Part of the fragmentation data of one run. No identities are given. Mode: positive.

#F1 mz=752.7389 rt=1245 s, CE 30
(88.1117 100.0)
(270.2831 18.8)
(101.9282 17.3)
(350.9803 16.9)
(436.9341 16.1)
(87.0432 15.5)

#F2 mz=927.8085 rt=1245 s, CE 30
(253.8391 100.0)
(820.9969 98.9)
(230.8282 92.9)

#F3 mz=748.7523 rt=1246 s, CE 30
(378.2273 100.0)
(119.7431 87.6)
(585.1634 87.1)

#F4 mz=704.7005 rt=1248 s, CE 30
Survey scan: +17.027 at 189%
(97.1011 100.0)
(111.1168 67.2)
(344.5973 51.9)
(163.3167 48.6)
(166.2630 47.3)
(189.6493 46.0)
(95.0860 45.1)
(113.6316 41.8)
(110.7934 41.1)

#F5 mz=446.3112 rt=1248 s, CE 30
(88.1118 100.0)
(102.1279 40.5)
(97.3120 19.5)
(67.7293 15.9)
(82.6405 14.9)
(233.8076 14.6)

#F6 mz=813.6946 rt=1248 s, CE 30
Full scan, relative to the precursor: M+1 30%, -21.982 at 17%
(813.6948 100.0)
(549.4874 10.8)
(571.4687 9.8)
(751.1215 4.4)
(109.1015 4.2)
(550.5988 3.6)
(95.0855 3.5)

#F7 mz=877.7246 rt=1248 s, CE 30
(877.7271 100.0)
(95.0852 11.7)
(117.0809 9.6)
(591.5155 9.2)

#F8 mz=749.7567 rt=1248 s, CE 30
(88.1120 100.0)
(237.6031 5.2)

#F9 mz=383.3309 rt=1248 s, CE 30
(383.3309 100.0)
(145.8396 25.1)
(103.0544 24.4)
(155.0792 22.7)

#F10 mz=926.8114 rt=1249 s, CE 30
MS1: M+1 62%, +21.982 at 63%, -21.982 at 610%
(144.1479 100.0)

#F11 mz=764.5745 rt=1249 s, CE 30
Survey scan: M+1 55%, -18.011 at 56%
(102.1275 100.0)
(88.1120 4.8)
(180.1055 2.5)
(318.3129 2.3)

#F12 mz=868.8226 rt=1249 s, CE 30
(95.0857 100.0)
(102.1272 82.0)
(135.1170 73.0)
(109.1007 62.0)
(175.1478 58.4)
(724.8455 56.3)
(444.4193 52.7)

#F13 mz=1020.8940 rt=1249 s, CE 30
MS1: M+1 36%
(803.8279 100.0)
(120.6691 94.4)
(106.5848 86.0)
(408.1095 79.9)
(480.3844 75.2)

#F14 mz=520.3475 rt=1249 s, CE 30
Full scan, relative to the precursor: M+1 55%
(88.1120 100.0)
(102.1276 52.8)
(80.8205 20.1)
(302.6435 18.9)
(74.3120 17.9)
(88.3300 16.2)

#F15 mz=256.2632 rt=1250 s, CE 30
(256.2632 100.0)
(121.9314 11.9)
(194.0084 11.0)
(204.0735 10.4)

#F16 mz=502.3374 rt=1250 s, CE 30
(88.1120 100.0)
(102.1277 34.6)
(497.1672 9.4)
(389.8347 9.3)

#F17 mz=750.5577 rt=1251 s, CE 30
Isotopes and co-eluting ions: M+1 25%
(88.1119 100.0)
(89.1153 7.3)
(119.9652 5.2)
(665.2344 5.2)

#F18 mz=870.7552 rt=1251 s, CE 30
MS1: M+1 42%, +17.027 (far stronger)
(585.4899 100.0)
(870.7608 96.7)
(95.0854 81.0)
(289.2517 76.1)
(97.1009 65.6)
(762.0966 56.7)
(538.1182 55.8)
(242.8180 55.7)
(91.0657 54.1)
(121.1011 53.9)

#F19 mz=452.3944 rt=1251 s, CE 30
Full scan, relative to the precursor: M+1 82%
(133.0862 100.0)
(89.0599 93.4)
(239.1491 86.9)
(88.1119 70.8)
(295.1212 37.2)

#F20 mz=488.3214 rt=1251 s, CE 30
(88.1121 100.0)
(102.1276 80.2)
(74.0962 40.5)
(285.7549 28.1)

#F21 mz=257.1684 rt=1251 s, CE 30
(257.1685 100.0)
(76.5522 12.4)
(55.6660 11.8)
(85.8323 11.1)
(59.6218 10.9)

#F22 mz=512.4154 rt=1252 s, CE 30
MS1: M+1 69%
(89.0595 100.0)
(133.0854 97.1)
(327.2002 31.9)
(102.1275 21.1)

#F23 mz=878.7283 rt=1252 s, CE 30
(878.7202 100.0)
(148.3052 24.5)
(267.5842 21.9)
(543.8226 20.1)
(107.9463 20.0)

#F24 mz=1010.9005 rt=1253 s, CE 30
(690.5373 100.0)
(710.9360 92.6)
(563.3455 87.5)
(235.9451 84.7)

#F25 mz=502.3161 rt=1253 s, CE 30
(88.1120 100.0)
(102.1274 36.6)
(362.1718 14.2)
(435.1745 13.2)

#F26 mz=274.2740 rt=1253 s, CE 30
(274.2745 100.0)
(228.0553 17.0)
(61.9718 15.4)
(243.8192 15.3)

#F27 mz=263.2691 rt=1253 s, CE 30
(132.1385 100.0)
(175.4601 17.7)
(199.8755 17.6)
(138.2029 14.8)
(171.8940 14.5)
(122.3509 14.4)
(79.3869 13.5)
(109.2983 12.7)

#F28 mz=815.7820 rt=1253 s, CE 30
(556.5407 100.0)
(184.0737 85.2)
(90.4008 67.5)
(156.3750 62.7)
(188.4983 60.0)
(142.1601 58.5)

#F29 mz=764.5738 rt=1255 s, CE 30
(102.1275 100.0)
(88.1121 7.8)
(127.9576 3.1)
(142.9408 3.1)

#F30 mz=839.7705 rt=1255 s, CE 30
(549.4868 100.0)
(597.4891 99.9)
(571.4672 95.5)
(95.0849 52.2)
(120.0107 47.8)
(575.5078 45.8)
(499.2104 38.1)

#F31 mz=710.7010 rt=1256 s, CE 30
(431.8074 100.0)
(78.3862 98.8)
(202.0963 96.7)
(111.2812 92.8)
(245.4239 90.7)
(443.3750 90.6)

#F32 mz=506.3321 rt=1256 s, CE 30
(88.1120 100.0)
(102.1276 43.1)
(121.1029 18.1)
(104.7942 17.7)
(135.6970 16.7)
(90.8026 16.3)
(126.6813 15.7)
(190.2556 15.0)

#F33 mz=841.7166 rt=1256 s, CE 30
(841.7171 100.0)
(90.5166 28.3)

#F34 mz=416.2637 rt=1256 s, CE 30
(88.1119 100.0)
(102.1277 50.4)
(98.5096 27.0)
(84.2016 24.8)

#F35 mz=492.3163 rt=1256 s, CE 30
(102.1275 100.0)
(88.1120 7.8)

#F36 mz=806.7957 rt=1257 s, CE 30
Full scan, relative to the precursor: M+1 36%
(88.1119 100.0)
(184.0734 16.9)
(140.6364 6.7)
(94.1649 6.3)
(348.4449 5.4)
(165.3170 5.3)

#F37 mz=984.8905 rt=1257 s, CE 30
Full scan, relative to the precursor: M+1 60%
(103.1312 100.0)
(658.8201 41.5)
(155.1538 34.8)
(139.8607 32.3)

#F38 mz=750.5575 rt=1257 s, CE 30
(88.1119 100.0)
(438.8069 5.6)
(239.6871 5.3)
(209.9574 5.1)
(129.4966 4.8)

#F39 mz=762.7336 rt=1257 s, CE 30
(266.5059 100.0)
(119.7147 88.5)
(366.2290 88.1)

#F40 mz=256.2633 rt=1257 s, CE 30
(256.2634 100.0)
(186.9290 17.5)
(56.8261 16.7)
(63.5038 16.0)
(202.5812 15.5)
(101.0922 15.0)

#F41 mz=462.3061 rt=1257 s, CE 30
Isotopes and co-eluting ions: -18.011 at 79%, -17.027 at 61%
(88.1120 100.0)
(102.1281 48.5)
(145.0647 20.8)
(266.7394 20.0)

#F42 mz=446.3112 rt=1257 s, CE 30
(88.1120 100.0)
(102.1276 58.1)
(61.5266 28.5)
(70.7722 25.6)
(103.9326 23.6)

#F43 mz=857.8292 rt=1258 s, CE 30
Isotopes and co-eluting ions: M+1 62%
(95.0856 100.0)
(109.1010 64.4)
(121.1016 36.9)
(97.1011 36.6)
(601.5129 33.9)
(575.5035 33.6)
(135.1170 30.6)
(151.0219 26.7)

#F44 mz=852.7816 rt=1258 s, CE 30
(552.5003 100.0)
(551.4999 79.8)
(565.5082 79.2)
(566.5106 72.8)
(550.4837 68.7)
(567.5181 55.9)
(97.1009 55.3)
(591.5250 54.5)
(95.0853 50.9)
(592.5313 49.0)

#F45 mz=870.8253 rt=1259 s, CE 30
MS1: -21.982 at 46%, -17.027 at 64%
(99.2850 100.0)
(154.5673 86.3)

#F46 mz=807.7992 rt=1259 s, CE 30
(88.1121 100.0)
(535.4700 57.5)
(184.0729 53.2)
(523.4738 48.8)
(687.9796 39.8)
(214.7523 39.3)
(109.1002 35.7)
(119.0776 32.8)

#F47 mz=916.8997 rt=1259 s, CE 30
(102.1278 100.0)
(103.1314 28.2)
(209.8441 27.9)
(146.7376 24.3)
(120.6165 24.2)

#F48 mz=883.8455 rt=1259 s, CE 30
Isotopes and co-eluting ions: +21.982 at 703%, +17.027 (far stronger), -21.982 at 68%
(289.2541 100.0)
(95.0850 91.1)
(601.5192 75.9)
(99.1273 64.2)
(634.1714 57.4)
(238.2451 57.2)
(170.8326 53.0)
(643.2402 52.6)

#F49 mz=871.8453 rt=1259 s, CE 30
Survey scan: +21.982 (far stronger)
(587.5032 100.0)
(183.0122 27.3)
(841.3360 25.6)
(125.0235 24.6)

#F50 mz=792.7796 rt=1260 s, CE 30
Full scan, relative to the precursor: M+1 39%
(102.1277 100.0)
(88.1122 17.8)
(533.2172 15.0)
(153.9221 13.5)

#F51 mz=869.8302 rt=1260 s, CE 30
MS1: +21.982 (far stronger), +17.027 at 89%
(111.9824 100.0)
(130.6344 88.1)

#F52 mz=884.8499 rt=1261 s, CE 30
(289.2520 100.0)
(95.0859 85.0)
(796.0591 77.8)
(231.1635 74.7)
(128.1032 62.5)
(169.9718 62.3)
(235.2428 60.5)
(344.3820 59.3)

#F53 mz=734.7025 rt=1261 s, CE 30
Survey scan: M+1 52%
(353.5459 100.0)
(573.6732 97.6)
(220.8879 93.8)
(206.9659 89.7)

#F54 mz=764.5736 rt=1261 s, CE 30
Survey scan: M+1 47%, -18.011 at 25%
(102.1275 100.0)
(93.0126 4.1)
(150.3916 3.5)
(262.6919 3.3)
(374.7438 3.3)
(221.5480 3.1)
(140.5021 3.1)

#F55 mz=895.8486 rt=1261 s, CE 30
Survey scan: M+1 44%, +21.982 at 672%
(102.1274 100.0)
(287.2383 17.6)
(585.6315 13.6)
(96.9233 11.7)
(399.9877 11.5)
(144.8938 11.2)

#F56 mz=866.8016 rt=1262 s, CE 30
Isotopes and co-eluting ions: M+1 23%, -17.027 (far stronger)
(565.5087 100.0)
(566.5192 72.3)
(606.5490 61.4)
(95.0857 56.4)
(166.9259 54.5)
(576.5051 50.8)
(510.9854 46.5)
(317.8408 46.3)
(368.3834 41.6)

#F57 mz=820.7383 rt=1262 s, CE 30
(535.4720 100.0)
(184.0736 59.9)
(95.0849 43.5)
(566.6341 38.7)
(425.3824 37.7)
(404.9018 35.7)
(132.1187 34.7)
(210.8154 33.6)

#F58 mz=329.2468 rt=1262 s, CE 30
(102.1274 100.0)
(88.1124 27.5)
(56.9769 19.4)
(260.7123 18.7)
(129.9101 18.5)

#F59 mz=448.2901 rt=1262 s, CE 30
(88.1119 100.0)
(102.1274 32.8)
(191.0771 20.7)
(76.2393 19.6)

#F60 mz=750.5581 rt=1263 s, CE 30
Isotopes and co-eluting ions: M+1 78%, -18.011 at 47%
(88.1119 100.0)
(656.7041 6.2)
(101.9657 5.5)
(218.8377 4.4)

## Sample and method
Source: Caenorhabditis elegans
MS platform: Thermo Orbitrap ID-X Tribrid
Study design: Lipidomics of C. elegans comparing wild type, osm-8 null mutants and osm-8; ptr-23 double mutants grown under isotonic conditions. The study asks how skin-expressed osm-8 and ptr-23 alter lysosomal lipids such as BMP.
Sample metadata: material: whole worms (day 1 adults); method: positive mode lipidomics, C18; time: day 1 adult; genotype: osm-8(dr170) ptr-23(dr180) double mutant; medium: NGM plates with OP50, 51 mM NaCl
Data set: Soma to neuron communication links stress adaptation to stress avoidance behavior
